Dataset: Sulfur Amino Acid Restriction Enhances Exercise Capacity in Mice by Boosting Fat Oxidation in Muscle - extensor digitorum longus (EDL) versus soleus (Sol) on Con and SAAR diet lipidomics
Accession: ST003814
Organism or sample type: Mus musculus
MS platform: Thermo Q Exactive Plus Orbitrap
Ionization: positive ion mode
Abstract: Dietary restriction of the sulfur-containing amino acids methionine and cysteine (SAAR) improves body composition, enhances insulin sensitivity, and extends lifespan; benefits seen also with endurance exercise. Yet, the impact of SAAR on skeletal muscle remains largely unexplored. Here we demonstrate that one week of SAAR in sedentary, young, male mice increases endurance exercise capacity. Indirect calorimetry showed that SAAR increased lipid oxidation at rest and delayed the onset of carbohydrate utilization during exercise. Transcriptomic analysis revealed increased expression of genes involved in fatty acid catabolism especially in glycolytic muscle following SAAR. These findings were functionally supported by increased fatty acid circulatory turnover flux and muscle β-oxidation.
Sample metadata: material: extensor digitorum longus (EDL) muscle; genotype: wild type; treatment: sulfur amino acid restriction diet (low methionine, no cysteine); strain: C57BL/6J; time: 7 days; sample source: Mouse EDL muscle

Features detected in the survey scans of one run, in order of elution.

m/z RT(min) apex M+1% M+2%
381.372 11.93 8.7e5 29 -
252.021 11.93 7.5e5 - -
489.312 11.93 7.1e5 41 -
677.357 11.93 6.3e5 46 -
322.318 11.93 5.2e5 - -
254.018 11.93 5.2e5 - -
469.119 11.93 5.2e5 - -
412.261 11.93 4.1e5 - -
512.300 11.93 3.9e5 - -
642.629 11.96 1.8e6 42 -
376.297 11.96 1.1e6 - -
367.356 11.96 8.2e5 30 -
417.372 11.96 6.9e5 - -
461.316 11.96 6.7e5 - -
484.378 11.96 5.9e5 - -
359.204 11.96 5.4e5 - -
658.292 11.96 5.0e5 - -
477.319 11.96 4.5e5 - -
404.315 11.96 4.5e5 - -
440.313 11.96 4.2e5 - -
491.101 11.96 3.8e5 - -
471.116 11.96 3.7e5 - -
423.346 11.96 3.7e5 - -
425.360 11.96 3.4e5 - -
714.279 11.96 2.9e5 - -
360.541 11.96 2.9e5 - -
407.313 11.98 1.4e6 26 -
531.281 11.98 1.0e6 33 -
444.368 11.98 1.0e6 - -
517.459 11.98 8.2e5 40 -
698.285 11.98 6.1e5 - -
445.328 11.98 5.9e5 - -
675.543 11.98 5.5e5 47 -
481.365 11.98 5.2e5 - -
564.366 11.98 4.3e5 - -
336.287 11.98 4.0e5 - -
564.535 11.98 3.6e5 - -
385.331 11.98 3.4e5 - -
824.579 11.98 3.3e5 80 -
503.443 11.98 3.3e5 - -
630.385 11.98 3.0e5 - -
841.577 11.98 2.7e5 - -
405.298 11.98 2.7e5 - -
419.349 11.98 2.7e5 - -
866.590 12.00 2.2e6 55 16
423.214 12.00 1.7e6 22 -
888.572 12.00 1.6e6 56 20
449.323 12.00 1.5e6 29 -
418.258 12.00 1.4e6 25 -
950.635 12.00 1.4e6 63 20
465.370 12.00 1.2e6 35 -
483.271 12.00 1.2e6 26 -
955.590 12.00 1.1e6 64 -
707.605 12.00 1.1e6 55 -
864.573 12.00 9.7e5 62 -
355.299 12.00 8.9e5 24 -
748.488 12.00 8.7e5 44 -
739.574 12.00 8.7e5 60 -
608.465 12.00 8.5e5 34 -
363.156 12.00 8.0e5 - -
377.302 12.00 7.5e5 - -
844.546 12.00 7.5e5 52 -
882.528 12.00 7.2e5 63 -
860.541 12.00 6.5e5 43 -
329.242 12.00 6.2e5 - -
451.339 12.00 5.4e5 - -
471.214 12.00 5.4e5 - -
467.349 12.00 5.3e5 - -
751.631 12.00 5.1e5 51 -
573.485 12.00 5.0e5 - -
796.546 12.00 5.0e5 - -
487.375 12.00 4.9e5 - -
820.547 12.00 4.7e5 - -
548.307 12.00 4.7e5 - -
405.372 12.00 4.7e5 - -
332.157 12.00 4.7e5 - -
526.316 12.00 4.5e5 - -
403.356 12.00 4.4e5 - -
477.333 12.00 4.2e5 - -
395.291 12.00 4.1e5 - -
379.296 12.00 3.8e5 - -
557.490 12.00 3.7e5 - -
399.323 12.00 3.7e5 - -
428.313 12.00 3.5e5 - -
418.222 12.00 3.4e5 - -
453.370 12.00 3.1e5 - -
533.492 12.00 3.1e5 - -
517.255 12.00 3.1e5 - -
388.320 12.00 3.1e5 - -
377.281 12.00 3.1e5 - -
904.509 12.00 3.0e5 90 -
447.323 12.00 2.8e5 - -
304.261 12.00 2.7e5 - -
347.330 12.00 2.7e5 - -
358.201 12.03 2.2e6 - -
421.328 12.03 2.1e6 22 20
463.354 12.03 1.6e6 30 -
822.563 12.03 1.5e6 - -
357.315 12.03 1.4e6 30 -
478.316 12.03 1.3e6 - -
846.525 12.03 1.1e6 50 -
842.590 12.03 1.1e6 54 -
363.286 12.03 1.1e6 - -
836.541 12.03 9.0e5 46 -
513.270 12.03 8.1e5 32 -
630.446 12.03 7.9e5 - -
451.354 12.03 7.3e5 29 -
345.315 12.03 7.2e5 - -
394.222 12.03 7.1e5 - -
385.245 12.03 7.0e5 - -
848.579 12.03 7.0e5 55 -
435.344 12.03 6.8e5 - -
433.365 12.03 6.5e5 - -
479.349 12.03 6.0e5 - -
427.356 12.03 5.8e5 34 -
259.169 12.03 5.3e5 - -
697.525 12.03 5.1e5 - -
266.172 12.03 4.9e5 - -
506.360 12.03 4.9e5 - -
487.448 12.03 4.8e5 - -
587.501 12.03 4.7e5 - -
800.580 12.03 4.7e5 63 -
389.339 12.03 4.4e5 - -
449.338 12.03 4.4e5 - -
332.292 12.03 4.2e5 - -
321.239 12.03 4.2e5 - -
467.205 12.03 4.2e5 - -
437.339 12.03 4.2e5 - -
461.338 12.03 4.0e5 - -
721.584 12.03 4.0e5 - -
433.292 12.03 3.9e5 - -
467.385 12.03 3.9e5 - -
870.563 12.03 3.9e5 - -
358.308 12.03 3.6e5 - -
605.512 12.03 3.5e5 - -
293.208 12.03 3.4e5 - -
465.319 12.03 3.4e5 - -
433.328 12.03 3.2e5 - -
645.543 12.03 3.2e5 - -
477.355 12.03 3.1e5 - -
647.570 12.03 3.0e5 - -
465.334 12.03 3.0e5 - -
495.344 12.03 2.8e5 - -
507.365 12.03 2.8e5 - -
483.380 12.03 2.8e5 - -
423.177 12.03 2.8e5 - -
824.543 12.05 1.7e6 51 13
499.093 12.05 1.3e6 28 65
814.559 12.05 1.3e6 48 -
359.330 12.05 1.2e6 - -
774.504 12.05 1.1e6 50 -
447.381 12.05 9.6e5 25 -
465.466 12.05 9.4e5 30 -
568.530 12.05 8.5e5 33 -
439.356 12.05 8.5e5 35 -
593.942 12.05 7.7e5 - -
597.936 12.05 7.6e5 - -
806.532 12.05 7.4e5 54 -
868.509 12.05 6.8e5 47 -
575.502 12.05 6.7e5 39 -
798.563 12.05 6.1e5 46 -
397.307 12.05 5.3e5 - -
460.363 12.05 4.9e5 - -
863.554 12.05 4.8e5 - -
428.373 12.05 4.2e5 - -
678.299 12.05 3.9e5 - -
696.269 12.05 3.6e5 - -
415.356 12.05 3.5e5 - -
691.314 12.05 3.5e5 - -
589.517 12.05 3.4e5 - -
405.333 12.05 3.3e5 - -
890.491 12.05 3.1e5 - -
615.532 12.05 3.1e5 - -
416.373 12.05 3.0e5 - -
739.594 12.05 3.0e5 - -
463.136 12.05 2.8e5 - -
433.403 12.05 2.7e5 - -
521.075 12.05 2.7e5 - -
393.297 12.07 2.3e6 23 -
482.493 12.07 6.7e5 36 -
466.258 12.07 6.4e5 40 -
570.545 12.07 5.1e5 45 -
798.504 12.07 4.4e5 - -
441.224 12.07 3.9e5 - -
541.386 12.07 3.9e5 - -
339.325 12.07 3.8e5 - -
503.480 12.07 3.6e5 - -
776.580 12.07 3.4e5 59 -
441.297 12.07 3.2e5 - -
557.381 12.07 3.1e5 - -
585.240 12.09 1.2e6 24 -
365.302 12.09 1.1e6 20 -
723.541 12.09 5.5e5 39 -
326.341 12.09 5.0e5 - -
590.196 12.09 4.3e5 - -
355.320 12.09 4.3e5 - -
425.377 12.09 4.1e5 - -
341.304 12.09 3.8e5 - -
479.320 12.09 3.6e5 - -
828.515 12.09 3.3e5 - -
501.393 12.09 3.2e5 - -
529.459 12.09 3.0e5 - -
489.356 12.09 2.9e5 - -
639.438 12.09 2.9e5 - -
463.340 12.09 2.7e5 - -
367.155 12.12 1.9e6 21 -
552.535 12.12 6.1e5 43 -
717.613 12.12 6.0e5 - -
784.676 12.12 3.5e5 - -
463.487 12.12 3.2e5 - -
447.419 12.12 3.1e5 - -
449.435 12.14 8.8e5 34 -
466.461 12.14 6.2e5 25 -
371.315 12.14 4.9e5 - -
655.376 12.14 2.8e5 - -
802.736 12.16 7.7e5 - -
808.512 12.16 5.7e5 45 -
623.386 12.16 3.6e5 - -
459.302 12.19 4.5e5 36 -
494.493 12.19 4.5e5 - -
676.303 12.19 4.4e5 - -
902.575 12.19 2.8e5 - -
702.563 12.21 8.0e5 - -
764.543 12.21 5.3e5 45 -
458.384 12.21 5.0e5 - -
754.739 12.21 4.8e5 - -
353.304 12.21 4.2e5 - -
736.728 12.21 4.1e5 59 -
660.607 12.21 3.8e5 - -
724.728 12.21 3.8e5 52 -
496.414 12.21 3.7e5 - -
479.392 12.21 2.9e5 - -
847.732 12.21 2.8e5 - -
710.713 12.21 2.8e5 - -
488.394 12.23 6.0e5 26 -
540.477 12.23 5.5e5 - -
542.493 12.23 4.8e5 43 -
486.357 12.23 4.8e5 - -
547.508 12.23 4.4e5 - -
860.744 12.23 3.5e5 - -
452.409 12.23 3.5e5 - -
465.377 12.23 3.2e5 - -
791.706 12.23 3.1e5 - -
414.357 12.23 2.7e5 - -
354.372 12.26 5.1e5 - -
419.315 12.28 2.1e6 28 -
518.420 12.28 7.1e5 35 -
528.477 12.28 6.6e5 45 -
431.388 12.28 5.5e5 35 -
809.542 12.28 4.0e5 48 -
744.697 12.30 2.0e6 51 14
730.681 12.30 1.7e6 55 15
702.648 12.30 1.1e6 49 18
715.645 12.30 1.0e6 49 -
639.581 12.30 1.0e6 62 23
465.477 12.30 9.9e5 27 -
414.411 12.30 8.2e5 24 -
610.576 12.30 8.1e5 37 -
442.375 12.30 8.0e5 - -
537.879 12.30 6.9e5 - -
758.714 12.30 6.5e5 60 -
393.335 12.30 6.4e5 26 -
461.398 12.30 5.9e5 32 -
453.477 12.30 5.1e5 - -
505.352 12.30 4.3e5 - -
910.543 12.30 3.6e5 45 -
802.702 12.30 3.3e5 51 -
284.294 12.30 2.9e5 - -
663.453 12.30 2.8e5 51 -
477.466 12.33 2.4e6 33 -
531.474 12.33 6.2e5 27 -
674.619 12.33 5.9e5 46 -
439.462 12.33 5.0e5 - -
419.388 12.33 4.1e5 - -
576.571 12.33 3.7e5 - -
442.388 12.33 3.6e5 - -
550.555 12.33 3.3e5 - -
816.718 12.33 3.1e5 58 -
691.314 12.33 3.0e5 - -
509.492 12.35 6.7e5 33 -
526.519 12.35 4.7e5 - -
650.608 12.35 3.2e5 - -
596.561 12.35 3.0e5 - -
409.346 12.35 2.7e5 - -
579.534 12.35 2.7e5 - -
463.378 12.37 1.4e6 28 -
605.299 12.37 7.0e5 47 -
753.722 12.37 4.3e5 51 -
362.305 12.37 3.8e5 - -
844.509 12.37 3.4e5 48 -
550.482 12.37 3.0e5 - -
446.407 12.37 2.9e5 - -
636.592 12.37 2.8e5 - -
564.571 12.37 2.7e5 - -
716.521 12.40 4.7e5 46 -
468.477 12.40 4.4e5 38 -
451.450 12.40 4.4e5 32 -
608.597 12.40 3.8e5 36 -
623.503 12.40 3.7e5 - -
477.441 12.40 3.4e5 - -
561.535 12.40 3.1e5 - -
489.477 12.42 2.3e6 31 23
701.560 12.42 2.0e6 - -
578.586 12.42 1.8e6 43 -
566.550 12.42 1.6e6 38 -
839.553 12.42 1.5e6 42 -
433.415 12.42 1.3e6 28 -
552.571 12.42 1.1e6 37 -
410.339 12.42 1.1e6 26 -
636.628 12.42 1.1e6 24 -
566.586 12.42 1.1e6 38 -
549.524 12.42 1.0e6 42 -
622.613 12.42 8.4e5 44 -
524.540 12.42 7.8e5 44 -
501.463 12.42 7.1e5 31 -
834.527 12.42 5.6e5 52 -
826.537 12.42 5.2e5 61 -
648.628 12.42 5.2e5 50 -
822.527 12.42 4.6e5 56 -
447.430 12.42 4.4e5 - -
650.644 12.42 4.2e5 52 -
866.832 12.42 3.6e5 61 -
470.410 12.42 3.1e5 - -
383.330 12.44 1.1e6 26 25
884.543 12.44 6.0e5 69 -
492.404 12.44 4.4e5 - -
835.558 12.44 2.9e5 46 -
790.558 12.44 2.7e5 - -
445.367 12.47 9.4e5 30 -
530.493 12.47 5.5e5 35 -
516.477 12.47 5.4e5 33 -
383.351 12.47 3.5e5 - -
495.513 12.47 3.2e5 - -
443.387 12.49 2.2e6 29 -
726.504 12.49 2.1e6 42 -
980.645 12.49 2.0e6 60 22
689.559 12.49 1.4e6 47 -
354.372 12.51 4.1e5 - -
824.519 12.51 3.7e5 - -
748.682 12.51 3.6e5 - -
740.543 12.51 2.7e5 - -
802.732 12.54 8.2e5 - -
624.592 12.54 4.4e5 40 -
551.503 12.54 3.4e5 35 -
491.326 12.56 2.7e5 - -
663.639 12.58 9.7e5 51 -
802.736 12.58 8.2e5 - -
865.569 12.58 6.8e5 48 -
950.634 12.58 4.9e5 63 -
797.687 12.58 4.8e5 49 -
428.373 12.58 4.8e5 - -
760.692 12.58 2.9e5 - -
769.758 12.58 2.8e5 - -
749.532 12.61 1.0e6 46 -
472.399 12.61 8.4e5 25 -
399.346 12.61 8.0e5 29 -
764.536 12.61 7.5e5 43 -
682.459 12.61 6.4e5 49 -
665.432 12.61 5.6e5 43 -
939.594 12.61 5.5e5 56 -
771.514 12.61 5.2e5 - -
752.537 12.61 4.6e5 40 -
676.302 12.61 4.2e5 - -
738.521 12.61 4.2e5 53 -
584.524 12.61 3.4e5 - -
577.518 12.63 2.1e6 38 8
647.421 12.63 1.4e6 47 -
423.361 12.63 8.3e5 32 -
782.711 12.63 8.1e5 - -
461.398 12.63 4.9e5 32 -
782.545 12.63 3.2e5 57 -
880.589 12.63 3.0e5 - -
441.393 12.63 2.9e5 - -
683.406 12.63 2.7e5 - -
353.341 12.65 6.8e5 25 -
933.546 12.65 4.1e5 55 -
705.589 12.65 4.0e5 47 -
340.356 12.68 1.7e6 27 -
790.536 12.68 6.9e5 58 -
506.362 12.68 6.1e5 29 -
412.341 12.68 3.4e5 - -
692.522 12.70 2.0e6 42 10
411.361 12.70 1.9e6 29 -
887.563 12.70 1.9e6 46 17
627.534 12.70 1.6e6 44 11
522.596 12.70 1.4e6 37 8
767.562 12.70 1.3e6 24 -
911.564 12.70 8.9e5 53 -
395.387 12.70 8.0e5 - -
665.596 12.70 7.6e5 - -
651.534 12.70 7.5e5 46 -
909.545 12.70 7.3e5 40 -
431.351 12.70 6.5e5 26 -
770.713 12.70 6.2e5 69 -
783.715 12.70 5.1e5 - -
728.666 12.70 4.7e5 42 -
433.330 12.70 4.2e5 - -
698.454 12.72 2.5e6 48 10
681.427 12.72 1.5e6 41 9
561.560 12.72 4.1e5 43 -
